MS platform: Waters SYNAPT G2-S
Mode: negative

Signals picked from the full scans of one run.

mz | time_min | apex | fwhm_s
311.166 | 4.78 | 5.0e2 | 73
420.963 | 4.78 | 4.7e2 | 29
409.019 | 4.78 | 4.5e2 | 41
278.878 | 4.78 | 4.4e2 | 42
484.950 | 4.86 | 2.5e3 | 34
405.208 | 4.86 | 2.2e3 | 25
381.023 | 4.86 | 1.9e3 | 29
460.957 | 4.86 | 1.8e3 | 34
299.054 | 4.86 | 1.7e3 | 29
411.008 | 4.86 | 1.7e3 | 37
459.223 | 4.86 | 1.5e3 | 24
385.174 | 4.86 | 1.3e3 | 25
604.897 | 4.86 | 1.3e3 | 29
358.996 | 4.86 | 1.2e3 | 34
200.985 | 4.86 | 7.9e2 | 54
472.977 | 4.86 | 7.7e2 | 29
171.102 | 4.86 | 7.6e2 | 57
321.527 | 4.86 | 6.6e2 | 25
552.936 | 4.86 | 6.6e2 | 24
613.845 | 4.86 | 5.5e2 | 15
395.004 | 4.86 | 5.3e2 | 37
720.981 | 4.86 | 4.9e2 | 25
598.889 | 4.86 | 4.8e2 | 25
240.041 | 4.86 | 4.5e2 | 40
590.106 | 4.86 | 3.9e2 | 25
379.008 | 4.92 | 3.1e3 | 29
360.108 | 4.92 | 3.0e3 | 29
289.163 | 4.92 | 2.1e3 | 20
435.218 | 4.92 | 1.9e3 | 12
241.049 | 4.92 | 7.1e2 | 49
478.994 | 4.92 | 6.6e2 | 37
372.143 | 4.92 | 6.6e2 | 29
416.984 | 4.92 | 6.6e2 | 29
321.458 | 4.92 | 5.7e2 | 24
321.491 | 4.92 | 5.5e2 | 29
452.155 | 4.92 | 4.0e2 | 25
500.922 | 4.92 | 3.8e2 | 15
245.047 | 4.98 | 3.0e3 | 41
284.148 | 4.98 | 2.7e3 | 41
415.184 | 4.98 | 2.1e3 | 15
577.243 | 4.98 | 1.4e3 | 20
225.054 | 4.98 | 7.5e2 | 37
284.029 | 4.98 | 5.1e2 | 20
374.807 | 4.98 | 4.1e2 | 49
468.945 | 5.06 | 2.2e3 | 45
495.217 | 5.06 | 7.4e2 | 32
231.012 | 5.06 | 7.1e2 | 57
349.025 | 5.06 | 5.5e2 | 32
797.140 | 5.06 | 5.3e2 | 17
274.823 | 5.06 | 3.6e2 | 24
373.146 | 5.12 | 2.3e3 | 21
453.169 | 5.12 | 2.2e3 | 33
268.035 | 5.12 | 1.9e3 | 32
245.858 | 5.12 | 1.8e3 | 57
490.926 | 5.12 | 1.5e3 | 40
512.909 | 5.12 | 9.8e2 | 29
322.901 | 5.12 | 7.3e2 | 94
315.824 | 5.12 | 6.4e2 | 119
291.863 | 5.12 | 5.9e2 | 49
247.100 | 5.12 | 5.0e2 | 49
431.223 | 5.20 | 3.0e3 | 25
438.966 | 5.20 | 2.4e3 | 33
248.898 | 5.20 | 1.3e3 | 62
328.858 | 5.20 | 1.3e3 | 49
397.092 | 5.20 | 1.3e3 | 21
270.133 | 5.20 | 1.3e3 | 17
239.901 | 5.20 | 7.1e2 | 69
309.129 | 5.20 | 6.0e2 | 40
396.843 | 5.20 | 5.7e2 | 20
118.927 | 5.20 | 4.3e2 | 61
797.148 | 5.20 | 3.3e2 | 24
211.097 | 5.26 | 1.8e3 | 28
365.085 | 5.26 | 1.4e3 | 17
241.881 | 5.26 | 1.2e3 | 86
385.145 | 5.26 | 8.8e2 | 64
316.884 | 5.26 | 4.5e2 | 32
403.191 | 5.26 | 3.6e2 | 25
218.866 | 5.26 | 3.4e2 | 49
506.949 | 5.34 | 2.2e3 | 37
444.192 | 5.34 | 1.8e3 | 24
227.127 | 5.34 | 1.3e3 | 24
225.149 | 5.34 | 9.6e2 | 12
353.053 | 5.34 | 5.8e2 | 36
273.041 | 5.34 | 5.0e2 | 40
313.106 | 5.34 | 4.3e2 | 20
283.024 | 5.40 | 1.4e3 | 49
376.977 | 5.40 | 1.4e3 | 20
507.108 | 5.40 | 1.2e3 | 45
442.964 | 5.40 | 9.9e2 | 20
537.159 | 5.40 | 9.0e2 | 25
469.955 | 5.40 | 8.3e2 | 20
363.009 | 5.40 | 6.7e2 | 20
547.128 | 5.40 | 6.6e2 | 12
378.974 | 5.40 | 5.9e2 | 33
419.974 | 5.40 | 4.7e2 | 20
255.122 | 5.40 | 3.4e2 | 25
433.009 | 5.46 | 1.3e3 | 20
500.937 | 5.46 | 9.0e2 | 33
330.135 | 5.46 | 7.4e2 | 36
297.038 | 5.46 | 5.8e2 | 24
254.915 | 5.54 | 2.6e3 | 37
266.099 | 5.54 | 2.6e3 | 40
299.053 | 5.54 | 2.4e3 | 17
112.985 | 5.54 | 1.2e3 | 78
145.931 | 5.54 | 1.0e3 | 73
322.841 | 5.54 | 9.1e2 | 101
287.090 | 5.54 | 6.9e2 | 40
341.122 | 5.54 | 4.6e2 | 40
417.116 | 5.54 | 4.1e2 | 29
345.152 | 5.60 | 3.0e3 | 25
318.135 | 5.60 | 1.8e3 | 37
195.912 | 5.60 | 6.3e2 | 37
197.891 | 5.60 | 5.1e2 | 81
333.152 | 5.68 | 2.8e3 | 21
453.170 | 5.68 | 2.5e3 | 20
292.120 | 5.68 | 1.5e3 | 17
282.078 | 5.68 | 8.0e2 | 24
286.042 | 5.68 | 5.2e2 | 25
457.164 | 5.68 | 4.5e2 | 33
185.117 | 5.73 | 2.9e3 | 13
269.137 | 5.73 | 2.9e3 | 34
269.098 | 5.73 | 2.6e3 | 20
199.096 | 5.73 | 2.4e3 | 17
497.063 | 5.73 | 2.1e3 | 17
293.137 | 5.73 | 2.0e3 | 25
283.152 | 5.73 | 1.7e3 | 42
373.032 | 5.73 | 1.3e3 | 20
301.145 | 5.73 | 1.1e3 | 41
291.121 | 5.73 | 8.7e2 | 24
336.145 | 5.73 | 7.2e2 | 32
199.996 | 5.73 | 6.0e2 | 78
359.131 | 5.81 | 2.7e3 | 20
363.200 | 5.81 | 2.6e3 | 20
397.143 | 5.81 | 2.4e3 | 20
211.097 | 5.81 | 2.0e3 | 15
543.104 | 5.81 | 1.8e3 | 29
535.044 | 5.81 | 1.8e3 | 66
130.966 | 5.81 | 1.2e3 | 41
365.158 | 5.81 | 7.1e2 | 32
335.145 | 5.81 | 6.9e2 | 20
325.181 | 5.81 | 6.4e2 | 152
290.998 | 5.81 | 5.3e2 | 15
250.110 | 5.87 | 3.1e3 | 17
359.167 | 5.87 | 2.9e3 | 20
553.093 | 5.87 | 2.8e3 | 37
289.019 | 5.87 | 2.8e3 | 24
378.007 | 5.87 | 1.6e3 | 17
243.031 | 5.87 | 1.5e3 | 25
283.116 | 5.87 | 9.9e2 | 54
575.074 | 5.87 | 9.8e2 | 25
356.113 | 5.87 | 9.5e2 | 20
101.941 | 5.87 | 6.6e2 | 69
561.151 | 5.87 | 5.9e2 | 29
406.183 | 5.87 | 5.5e2 | 20
367.045 | 5.93 | 3.1e3 | 29
283.059 | 5.93 | 3.0e3 | 16
405.209 | 5.93 | 2.6e3 | 17
529.127 | 5.93 | 2.2e3 | 20
239.128 | 5.93 | 1.9e3 | 16
167.107 | 5.93 | 1.9e3 | 32
367.135 | 5.93 | 1.6e3 | 29
313.163 | 5.93 | 1.5e3 | 67
377.178 | 5.93 | 1.3e3 | 20
297.133 | 5.93 | 1.1e3 | 20
315.178 | 5.93 | 9.6e2 | 29
259.026 | 5.93 | 8.5e2 | 20
549.153 | 5.93 | 7.6e2 | 37
381.023 | 5.93 | 7.3e2 | 25
257.174 | 5.93 | 7.3e2 | 17
515.063 | 5.93 | 6.6e2 | 29
327.106 | 5.93 | 6.0e2 | 32
196.097 | 6.01 | 2.8e3 | 25
279.122 | 6.01 | 2.4e3 | 25
285.168 | 6.01 | 2.3e3 | 34
531.143 | 6.01 | 1.5e3 | 25
421.147 | 6.01 | 1.4e3 | 20
510.230 | 6.01 | 1.2e3 | 32
343.209 | 6.01 | 1.2e3 | 67
383.202 | 6.01 | 9.8e2 | 74
341.155 | 6.01 | 7.9e2 | 37
367.172 | 6.07 | 3.0e3 | 55
441.204 | 6.07 | 1.3e3 | 41
381.154 | 6.16 | 2.5e3 | 29
483.084 | 6.16 | 2.3e3 | 17
445.157 | 6.16 | 1.5e3 | 41
445.070 | 6.16 | 1.4e3 | 33
267.027 | 6.22 | 3.1e3 | 34
273.075 | 6.22 | 1.4e3 | 41
491.112 | 6.22 | 1.2e3 | 50
332.149 | 6.30 | 3.3e3 | 26
413.176 | 6.30 | 3.2e3 | 46
282.133 | 6.30 | 2.7e3 | 29
301.199 | 6.30 | 2.6e3 | 29
264.124 | 6.30 | 2.2e3 | 21
407.128 | 6.30 | 2.1e3 | 12
181.123 | 6.30 | 2.1e3 | 50
307.116 | 6.30 | 7.0e2 | 46
225.111 | 6.36 | 2.9e3 | 41
497.194 | 6.36 | 2.9e3 | 34
397.054 | 6.36 | 2.6e3 | 21
